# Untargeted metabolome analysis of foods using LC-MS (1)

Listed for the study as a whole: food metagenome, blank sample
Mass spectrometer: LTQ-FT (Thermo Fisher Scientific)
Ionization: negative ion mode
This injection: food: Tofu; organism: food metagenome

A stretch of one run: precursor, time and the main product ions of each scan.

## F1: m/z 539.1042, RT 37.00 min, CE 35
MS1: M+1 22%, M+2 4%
# Peak m/z, I(rel)
521.199, 3
503.256, 2
500.898, 3
494.588, 1
493.250, 2
443.219, 1
437.206, 2
395.251, 5
391.097, 2
389.341, 1
371.027, 27
359.228, 6
353.172, 5
341.091, 100
335.332, 3
327.251, 8
297.213, 10
265.135, 7
197.083, 7
172.941, 7
167.056, 5

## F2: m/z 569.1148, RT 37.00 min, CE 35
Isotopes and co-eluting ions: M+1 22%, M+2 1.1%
# Peak m/z, I(rel)
560.495, 2
559.379, 1
551.211, 1
550.424, 8
533.308, 3
532.506, 1
522.283, 4
507.297, 1
478.796, 3
477.145, 1
463.306, 1
434.279, 2
389.029, 6
383.297, 1
371.067, 100
365.132, 1
363.253, 1
327.164, 13
265.068, 7
239.063, 1
197.072, 9
172.981, 7

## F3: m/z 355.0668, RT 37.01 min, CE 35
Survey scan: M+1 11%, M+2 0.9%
# Peak m/z, I(rel)
338.111, 5
337.052, 7
295.179, 4
265.149, 2
210.131, 5
209.018, 27
192.106, 17
190.975, 100
174.009, 2
173.029, 1
147.057, 4
128.972, 3

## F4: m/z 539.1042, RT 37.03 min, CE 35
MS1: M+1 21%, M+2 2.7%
# Peak m/z, I(rel)
520.827, 3
479.076, 1
477.373, 2
437.310, 4
395.264, 11
389.176, 4
377.237, 1
371.074, 59
359.111, 8
353.002, 2
341.070, 100
327.205, 7
297.090, 8
265.093, 5
235.106, 3
196.892, 8
191.007, 2
172.981, 11
167.045, 4

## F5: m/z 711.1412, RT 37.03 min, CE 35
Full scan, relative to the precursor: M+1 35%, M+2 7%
# Peak m/z, I(rel)
693.397, 1
692.448, 14
680.459, 2
679.733, 8
672.510, 2
668.047, 2
667.364, 5
650.159, 1
620.688, 2
604.206, 2
597.341, 1
549.153, 2
513.118, 1
489.138, 1
477.730, 2
457.495, 2
440.149, 2
431.720, 1
424.295, 1
409.234, 3
369.376, 2
368.088, 2
355.133, 100
336.864, 3
209.071, 3

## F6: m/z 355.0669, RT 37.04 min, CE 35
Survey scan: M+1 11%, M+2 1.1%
# Peak m/z, I(rel)
338.041, 4
337.040, 11
295.101, 3
265.122, 2
210.095, 4
209.035, 33
191.948, 11
190.960, 100
173.983, 1
172.952, 2
146.994, 3
129.016, 2

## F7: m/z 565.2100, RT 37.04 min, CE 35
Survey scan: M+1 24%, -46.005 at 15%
# Peak m/z, I(rel)
547.287, 37
529.442, 5
519.366, 17
518.764, 3
505.235, 5
487.289, 1
463.343, 8
447.410, 3
421.156, 43
403.230, 91
385.209, 7
377.012, 2
343.282, 29
341.241, 59
323.140, 10
313.238, 6
295.000, 2
293.223, 1
289.153, 1
283.191, 15
265.294, 2
241.183, 100
223.179, 11
197.178, 32
190.962, 1
180.996, 5
179.154, 5
160.976, 2

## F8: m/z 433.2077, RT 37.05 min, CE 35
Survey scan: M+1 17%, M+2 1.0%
# Peak m/z, I(rel)
417.048, 4
416.331, 9
415.284, 29
406.814, 3
404.110, 4
399.240, 2
397.246, 4
387.057, 11
371.286, 8
354.409, 3
352.364, 2
344.291, 11
343.243, 17
328.161, 2
314.235, 17
313.207, 6
301.855, 3
284.102, 3
272.193, 21
271.118, 14
269.219, 5
257.190, 3
254.983, 2
253.156, 10
249.150, 2
225.995, 2
223.055, 2
220.208, 4
211.195, 4
191.065, 3
179.922, 2
178.924, 100
177.222, 3
167.073, 6
161.113, 19
143.160, 11

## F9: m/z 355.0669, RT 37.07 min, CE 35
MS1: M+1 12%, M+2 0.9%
# Peak m/z, I(rel)
337.034, 11
295.111, 1
209.087, 37
190.968, 100
172.938, 3
147.062, 3
128.857, 2

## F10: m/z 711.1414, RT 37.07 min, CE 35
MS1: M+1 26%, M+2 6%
# Peak m/z, I(rel)
695.967, 3
694.605, 3
693.418, 11
692.428, 6
689.064, 3
679.347, 2
678.567, 3
677.268, 1
675.028, 2
668.684, 3
667.368, 2
666.244, 2
665.237, 5
646.427, 2
632.948, 1
592.490, 3
590.444, 4
576.358, 1
549.524, 1
547.348, 2
537.598, 1
522.016, 2
469.156, 2
440.434, 3
405.114, 2
355.170, 100
337.254, 4
322.179, 1
227.051, 2
209.097, 6

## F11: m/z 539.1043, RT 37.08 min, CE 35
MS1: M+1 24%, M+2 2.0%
# Peak m/z, I(rel)
521.029, 4
494.319, 1
493.105, 3
442.162, 1
437.278, 2
395.190, 5
389.194, 5
371.067, 60
359.229, 5
352.953, 2
341.072, 100
327.231, 15
323.103, 2
297.129, 7
279.217, 1
265.163, 6
235.172, 5
197.081, 8
191.087, 1
182.166, 1
172.974, 11
167.118, 6

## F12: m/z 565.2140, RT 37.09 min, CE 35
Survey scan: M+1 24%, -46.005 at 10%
# Peak m/z, I(rel)
547.306, 38
529.252, 4
527.374, 1
519.314, 11
517.852, 2
505.437, 3
503.297, 3
486.922, 2
463.313, 15
421.153, 38
404.123, 1
403.149, 83
402.466, 2
385.233, 8
376.994, 1
356.875, 2
343.140, 39
341.244, 42
323.213, 6
320.206, 1
313.193, 4
312.034, 1
311.080, 1
305.063, 1
283.110, 16
280.275, 1
271.140, 2
265.054, 1
241.084, 100
223.109, 11
204.969, 2
197.077, 28
180.979, 3
179.051, 6
159.122, 1

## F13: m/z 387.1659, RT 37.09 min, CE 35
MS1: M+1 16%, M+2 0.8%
# Peak m/z, I(rel)
370.234, 5
369.183, 23
225.229, 3
209.014, 2
208.078, 12
207.075, 100
179.002, 1
164.093, 8
163.070, 63
145.138, 1
142.982, 2
119.027, 3
112.948, 2

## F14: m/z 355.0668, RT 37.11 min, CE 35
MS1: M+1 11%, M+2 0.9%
# Peak m/z, I(rel)
337.014, 10
208.988, 34
191.055, 100
172.964, 3
147.006, 4
128.975, 2

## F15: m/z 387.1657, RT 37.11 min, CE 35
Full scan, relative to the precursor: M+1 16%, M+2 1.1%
# Peak m/z, I(rel)
370.214, 9
369.190, 22
226.125, 1
225.174, 4
209.172, 2
208.056, 19
207.081, 100
179.118, 2
164.114, 15
163.070, 60
145.051, 2
143.011, 1
118.997, 1
112.920, 3

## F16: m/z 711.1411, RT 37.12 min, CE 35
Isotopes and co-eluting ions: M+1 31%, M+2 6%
# Peak m/z, I(rel)
693.299, 3
688.891, 6
685.425, 1
666.129, 2
664.873, 3
653.245, 6
651.311, 1
649.381, 1
646.972, 2
638.274, 3
625.060, 1
623.789, 3
621.245, 1
597.372, 2
589.811, 2
578.468, 1
576.474, 1
573.851, 3
545.182, 1
535.437, 2
532.024, 2
498.445, 3
454.258, 1
400.449, 2
398.119, 2
377.097, 1
376.372, 3
373.386, 2
355.033, 100
322.083, 1
227.211, 2

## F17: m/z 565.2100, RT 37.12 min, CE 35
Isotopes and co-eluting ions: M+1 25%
# Peak m/z, I(rel)
548.479, 2
547.167, 27
542.341, 2
529.271, 5
519.432, 22
503.145, 4
491.299, 1
488.145, 2
476.917, 2
463.292, 18
435.202, 2
421.241, 56
416.427, 3
403.260, 78
385.228, 6
377.216, 6
369.116, 5
355.224, 2
343.269, 22
341.243, 39
325.214, 2
323.213, 8
313.152, 6
311.189, 2
283.090, 13
265.261, 3
253.000, 2
241.074, 100
238.997, 1
223.088, 5
204.851, 2
197.154, 22
181.143, 4
179.122, 7
177.186, 1
160.937, 5

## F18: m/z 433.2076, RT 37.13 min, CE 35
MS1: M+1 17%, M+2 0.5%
# Peak m/z, I(rel)
416.460, 16
415.848, 6
415.233, 31
413.010, 2
391.422, 2
389.272, 10
388.080, 4
387.370, 13
386.677, 6
372.404, 3
371.170, 10
370.062, 3
369.455, 3
342.246, 3
318.376, 4
315.325, 3
314.332, 11
313.326, 9
302.304, 5
286.107, 4
285.154, 5
272.187, 5
271.070, 8
268.208, 7
263.054, 3
260.269, 7
254.267, 5
253.209, 9
225.233, 5
209.132, 4
180.040, 3
179.035, 100
177.127, 8
160.843, 8
149.061, 3
142.904, 14

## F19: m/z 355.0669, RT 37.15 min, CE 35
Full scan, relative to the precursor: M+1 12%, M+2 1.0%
# Peak m/z, I(rel)
337.124, 11
209.024, 35
190.984, 100
172.949, 2
147.051, 4
129.050, 2

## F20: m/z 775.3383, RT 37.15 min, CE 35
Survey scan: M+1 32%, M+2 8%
# Peak m/z, I(rel)
757.196, 5
756.318, 5
745.132, 3
742.299, 1
741.463, 3
729.018, 11
725.909, 2
723.653, 8
708.233, 1
659.427, 5
653.039, 5
645.404, 2
625.394, 11
613.123, 5
612.381, 3
611.432, 2
597.232, 5
574.127, 6
563.293, 5
553.409, 8
507.083, 4
487.383, 3
472.138, 1
462.210, 3
393.140, 5
387.314, 100
326.963, 1
302.233, 2

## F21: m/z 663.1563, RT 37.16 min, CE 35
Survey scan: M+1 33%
# Peak m/z, I(rel)
653.486, 37
645.223, 93
644.371, 76
627.146, 20
619.399, 84
618.778, 50
617.318, 35
613.514, 24
588.516, 22
582.461, 5
577.264, 11
565.339, 6
541.226, 10
522.498, 11
507.607, 36
469.743, 50
467.404, 11
462.367, 30
457.001, 12
421.214, 22
415.028, 100
412.389, 17
340.961, 9
339.089, 25
255.059, 9

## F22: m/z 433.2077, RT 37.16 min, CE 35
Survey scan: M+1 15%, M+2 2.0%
# Peak m/z, I(rel)
417.335, 7
416.323, 39
415.189, 16
411.286, 2
390.399, 6
389.307, 4
388.317, 6
387.302, 10
386.259, 5
374.919, 4
373.216, 2
372.249, 3
343.103, 3
331.286, 4
320.253, 4
315.302, 4
314.183, 5
306.937, 5
303.269, 3
302.150, 5
286.245, 5
285.221, 11
272.126, 6
271.107, 8
261.105, 3
260.065, 8
253.209, 10
244.118, 4
223.266, 5
194.969, 3
180.064, 24
179.092, 100
161.046, 16
153.071, 3
142.936, 20
131.061, 2

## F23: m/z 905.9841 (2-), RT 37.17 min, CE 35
# Peak m/z, I(rel)
1166.667, 2
1148.615, 1
1053.650, 2
1052.596, 5
897.035, 2
891.102, 2
888.934, 1
888.075, 1
882.333, 2
876.406, 1
850.066, 5
849.275, 100
840.259, 3
834.295, 4
828.167, 1
813.613, 2
800.734, 3
628.569, 2
627.452, 9

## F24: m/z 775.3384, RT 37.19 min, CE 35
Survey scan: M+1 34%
# Peak m/z, I(rel)
757.284, 2
754.226, 3
752.584, 8
751.582, 6
745.167, 3
740.626, 4
739.696, 2
738.665, 2
732.054, 7
731.172, 3
718.800, 6
717.784, 10
706.616, 2
694.590, 2
677.272, 12
662.898, 6
645.461, 16
638.709, 2
612.213, 4
611.122, 5
587.416, 10
580.289, 2
577.553, 5
460.202, 2
449.161, 11
413.189, 3
387.245, 100
314.937, 3
289.280, 6
262.987, 5

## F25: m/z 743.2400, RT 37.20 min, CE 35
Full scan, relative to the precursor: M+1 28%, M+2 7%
# Peak m/z, I(rel)
729.049, 34
725.364, 37
721.776, 21
720.766, 100
713.629, 12
709.353, 23
707.036, 8
699.108, 45
697.307, 86
683.055, 63
680.189, 13
678.835, 12
665.220, 18
664.564, 12
646.661, 15
638.907, 13
614.751, 12
570.778, 14
567.515, 23
566.114, 16
537.363, 8
496.869, 30
444.276, 12
442.254, 13
431.236, 16
430.469, 44
419.365, 16
405.472, 17
387.282, 15
379.350, 11
371.228, 12
355.308, 29
339.323, 16
328.387, 17
254.987, 18
237.177, 25

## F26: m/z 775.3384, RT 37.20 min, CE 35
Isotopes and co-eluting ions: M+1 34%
# Peak m/z, I(rel)
757.998, 8
745.888, 43
732.551, 5
730.377, 6
690.696, 5
647.125, 7
624.118, 6
623.083, 14
614.569, 8
594.593, 12
586.257, 17
575.219, 7
469.389, 5
389.318, 9
388.097, 100
387.351, 22
342.261, 13
334.191, 19
265.196, 6

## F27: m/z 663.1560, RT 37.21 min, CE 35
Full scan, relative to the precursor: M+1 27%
# Peak m/z, I(rel)
653.637, 24
646.333, 10
644.725, 100
641.904, 21
635.316, 23
632.957, 17
627.224, 15
622.906, 37
619.302, 77
618.433, 38
617.183, 82
613.974, 28
603.475, 10
600.599, 20
586.833, 26
573.175, 34
565.376, 17
558.517, 10
515.174, 20
507.143, 14
482.306, 20
460.780, 13
456.917, 36
431.228, 25
425.169, 13
420.381, 34
415.390, 78
357.178, 11
346.113, 16
311.383, 10
303.259, 12
301.919, 11
300.086, 14
286.161, 12
253.178, 17
248.052, 22

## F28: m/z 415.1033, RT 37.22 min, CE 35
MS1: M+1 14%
# Peak m/z, I(rel)
355.270, 1
325.211, 4
307.161, 1
295.052, 26
267.232, 3
254.067, 3
253.110, 100
252.073, 76

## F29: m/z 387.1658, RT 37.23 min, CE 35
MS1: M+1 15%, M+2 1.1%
# Peak m/z, I(rel)
369.192, 22
341.242, 1
225.170, 5
207.081, 100
178.992, 2
163.030, 60
160.881, 1
142.919, 2
130.933, 3
118.942, 3
112.945, 2

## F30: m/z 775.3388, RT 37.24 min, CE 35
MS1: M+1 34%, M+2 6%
# Peak m/z, I(rel)
765.513, 13
758.130, 7
756.946, 11
755.305, 7
736.059, 4
731.534, 6
730.881, 8
728.693, 7
718.300, 24
714.966, 2
709.724, 3
700.896, 2
689.658, 2
684.354, 3
681.517, 3
613.610, 20
612.717, 14
611.939, 2
593.138, 10
587.235, 2
583.596, 2
530.408, 3
522.219, 8
495.310, 6
494.534, 2
451.104, 3
449.281, 2
442.822, 2
433.132, 8
424.891, 6
415.293, 4
389.074, 6
387.254, 100
361.299, 8
251.167, 17

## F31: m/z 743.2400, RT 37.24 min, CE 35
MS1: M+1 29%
# Peak m/z, I(rel)
726.472, 12
725.316, 100
724.171, 8
720.680, 79
716.798, 51
713.276, 13
699.495, 6
697.045, 28
683.299, 21
682.633, 19
649.955, 10
645.128, 30
640.238, 7
639.466, 22
627.212, 11
604.023, 4
599.243, 25
575.042, 19
533.165, 6
517.338, 6
412.974, 9
355.227, 12
353.281, 10
336.260, 10
235.124, 6

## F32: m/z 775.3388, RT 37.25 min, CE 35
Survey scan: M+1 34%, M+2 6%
# Peak m/z, I(rel)
732.537, 100
711.457, 52
648.463, 38
418.055, 57
388.287, 67

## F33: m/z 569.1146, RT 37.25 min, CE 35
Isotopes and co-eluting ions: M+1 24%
# Peak m/z, I(rel)
552.294, 1
551.203, 2
550.121, 2
526.039, 2
525.345, 3
524.155, 2
522.482, 4
508.588, 2
506.464, 1
505.435, 1
453.105, 1
389.268, 2
371.138, 100
364.075, 1
353.043, 4
341.091, 2
327.112, 17
265.247, 7
197.111, 13
191.030, 2
172.923, 7

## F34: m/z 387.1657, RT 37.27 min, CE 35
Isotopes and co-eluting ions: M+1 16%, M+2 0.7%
# Peak m/z, I(rel)
369.216, 24
225.098, 4
207.054, 100
178.980, 1
163.054, 53
160.973, 2
148.869, 1
143.006, 3
130.956, 1
118.997, 4
113.026, 2

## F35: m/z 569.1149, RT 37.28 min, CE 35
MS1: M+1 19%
# Peak m/z, I(rel)
551.232, 2
550.293, 2
525.201, 2
523.236, 2
522.382, 6
506.709, 2
389.200, 5
371.154, 100
353.201, 1
327.181, 14
265.171, 8
197.118, 8
191.072, 2
172.878, 6

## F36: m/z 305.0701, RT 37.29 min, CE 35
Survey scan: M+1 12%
# Peak m/z, I(rel)
287.178, 4
286.197, 3
258.968, 1
225.115, 100
96.869, 65

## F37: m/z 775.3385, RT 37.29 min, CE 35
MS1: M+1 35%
# Peak m/z, I(rel)
758.260, 39
754.461, 34
751.830, 11
742.005, 27
733.554, 12
732.658, 7
716.065, 42
708.601, 39
704.438, 8
690.652, 29
678.110, 19
631.165, 10
613.306, 5
595.474, 9
573.522, 15
509.376, 6
476.239, 10
461.500, 5
456.345, 8
443.931, 14
430.915, 11
402.338, 6
388.270, 69
387.251, 100
384.297, 9
372.426, 6
319.880, 12

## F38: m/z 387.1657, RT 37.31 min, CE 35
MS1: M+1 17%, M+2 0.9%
# Peak m/z, I(rel)
369.313, 21
341.195, 1
287.176, 1
225.180, 3
207.155, 100
163.109, 56
161.027, 1
148.821, 2
119.022, 1
113.030, 3

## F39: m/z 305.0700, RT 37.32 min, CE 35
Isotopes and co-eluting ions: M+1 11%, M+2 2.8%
# Peak m/z, I(rel)
287.168, 4
286.133, 1
261.132, 2
225.076, 100
181.211, 1
96.891, 52

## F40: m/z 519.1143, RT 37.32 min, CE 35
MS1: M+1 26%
# Peak m/z, I(rel)
501.311, 1
475.173, 100
387.331, 8
357.210, 2
207.171, 1
